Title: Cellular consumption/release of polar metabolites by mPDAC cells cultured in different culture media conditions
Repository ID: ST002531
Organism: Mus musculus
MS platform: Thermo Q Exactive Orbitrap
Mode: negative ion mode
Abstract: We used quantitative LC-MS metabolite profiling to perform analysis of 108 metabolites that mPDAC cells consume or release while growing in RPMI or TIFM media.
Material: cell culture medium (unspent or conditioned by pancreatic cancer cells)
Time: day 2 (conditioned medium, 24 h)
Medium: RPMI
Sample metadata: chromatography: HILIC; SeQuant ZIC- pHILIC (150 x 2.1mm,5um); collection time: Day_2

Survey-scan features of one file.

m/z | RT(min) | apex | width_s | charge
94.978 | 0.13 | 3.3e4 | 5 | -
194.898 | 0.13 | 1.9e4 | 9 | -
340.994 | 0.15 | 2.0e4 | 10 | -
423.989 | 0.17 | 2.7e4 | 9 | -
76.971 | 0.19 | 9.3e4 | 11 | -
159.527 | 0.21 | 3.1e4 | 24 | -
335.009 | 0.23 | 1.9e4 | 9 | -
115.004 | 0.29 | 4.2e4 | 13 | -
114.936 | 0.36 | 3.5e4 | 9 | -
136.045 | 0.38 | 2.4e4 | 22 | -
553.837 | 0.38 | 2.3e4 | 11 | -
94.985 | 0.48 | 2.8e4 | 15 | -
104.004 | 0.50 | 2.4e4 | 19 | -
335.005 | 0.56 | 1.9e4 | 10 | -
141.925 | 0.60 | 3.8e4 | 34 | -
638.085 | 0.64 | 2.7e4 | 22 | -
865.179 | 0.66 | 2.0e4 | 9 | -
95.981 | 0.70 | 1.8e5 | 5 | -
76.971 | 0.70 | 1.2e5 | 24 | -
182.962 | 0.70 | 3.4e4 | 10 | -
424.024 | 0.74 | 2.5e4 | 6 | -
162.961 | 0.74 | 2.3e4 | 30 | -
553.833 | 0.74 | 2.2e4 | 12 | -
104.004 | 0.80 | 2.7e4 | 38 | -
94.978 | 0.82 | 4.2e4 | 50 | -
257.927 | 0.86 | 1.9e4 | 77 | -
114.936 | 0.88 | 3.1e4 | 6 | -
638.092 | 0.90 | 2.2e4 | 7 | -
380.865 | 0.92 | 2.1e4 | 10 | -
335.004 | 0.92 | 1.9e4 | 9 | -
94.985 | 0.94 | 2.0e4 | 7 | -
159.527 | 0.96 | 3.1e4 | 28 | -
93.010 | 1.00 | 2.1e4 | 7 | -
553.837 | 1.04 | 2.3e4 | 10 | -
638.098 | 1.09 | 2.6e4 | 21 | -
138.020 | 1.09 | 2.0e4 | 17 | -
86.000 | 1.11 | 8.2e4 | 5 | -
105.937 | 1.11 | 3.9e4 | 80 | -
107.935 | 1.13 | 2.1e4 | 43 | -
110.026 | 1.13 | 1.9e4 | 55 | -
167.059 | 1.15 | 2.8e4 | 6 | -
96.978 | 1.19 | 1.4e5 | 90 | -
137.942 | 1.21 | 2.6e4 | 55 | -
424.000 | 1.25 | 2.4e4 | 6 | -
162.961 | 1.27 | 2.8e4 | 29 | -
638.088 | 1.41 | 2.4e4 | 16 | -
94.978 | 1.45 | 3.9e4 | 15 | -
424.036 | 1.45 | 2.4e4 | 10 | -
252.886 | 1.47 | 5.4e4 | 89 | -
310.904 | 1.55 | 2.6e4 | 24 | -
76.971 | 1.59 | 1.2e5 | 85 | -
96.010 | 1.61 | 1.2e5 | 76 | -
411.093 | 1.61 | 4.4e4 | 68 | -
93.010 | 1.61 | 2.5e4 | 10 | -
94.985 | 1.61 | 2.4e4 | 9 | -
141.925 | 1.63 | 3.8e4 | 31 | -
485.137 | 1.63 | 2.0e4 | 24 | -
865.173 | 1.65 | 1.9e4 | 11 | -
638.084 | 1.69 | 2.7e4 | 10 | -
116.026 | 1.69 | 2.0e4 | 22 | -
80.012 | 1.71 | 8.4e4 | 36 | -
104.004 | 1.71 | 2.3e4 | 24 | -
208.936 | 1.73 | 3.8e4 | 15 | -
499.153 | 1.73 | 3.5e4 | 4 | -
140.920 | 1.73 | 3.0e4 | 7 | -
184.063 | 1.75 | 2.3e4 | 5 | -
905.707 | 1.77 | 2.5e4 | 5 | -
221.156 | 1.79 | 4.8e4 | 6 | -
754.660 | 1.79 | 3.3e4 | 6 | -
188.094 | 1.79 | 3.3e4 | 57 | -
88.740 | 1.79 | 2.3e4 | 5 | -
85.005 | 1.79 | 2.1e4 | 12 | -
787.661 | 1.81 | 1.7e5 | 13 | -
239.061 | 1.81 | 1.5e5 | 22 | -
785.645 | 1.83 | 1.6e5 | 15 | -
159.524 | 1.83 | 1.4e5 | 7 | -
906.711 | 1.83 | 1.2e5 | 9 | -
873.709 | 1.83 | 8.7e4 | 6 | -
809.692 | 1.83 | 6.9e4 | 7 | -
316.183 | 1.85 | 1.0e5 | 8 | -
273.630 | 1.85 | 9.9e4 | 6 | -
796.626 | 1.87 | 1.4e5 | 22 | -
826.663 | 1.87 | 1.3e5 | 11 | -
388.191 | 1.89 | 2.2e5 | 16 | -
755.663 | 1.89 | 1.4e5 | 18 | -
464.269 | 1.89 | 1.3e5 | 6 | -
256.745 | 1.89 | 1.2e5 | 21 | -
188.447 | 1.89 | 9.6e4 | 7 | -
167.048 | 1.89 | 9.3e4 | 3 | -
74.763 | 1.89 | 8.2e4 | 5 | -
70.818 | 1.91 | 2.1e5 | 19 | -
367.234 | 1.91 | 2.1e5 | 8 | -
751.634 | 1.91 | 2.1e5 | 14 | 1
336.330 | 1.91 | 2.1e5 | 16 | -
715.617 | 1.91 | 1.8e5 | 15 | -
395.247 | 1.91 | 1.7e5 | 9 | 2
392.268 | 1.91 | 1.5e5 | 7 | -
350.364 | 1.91 | 1.5e5 | 19 | -
904.695 | 1.91 | 1.3e5 | 12 | -
811.706 | 1.91 | 1.1e5 | 12 | -
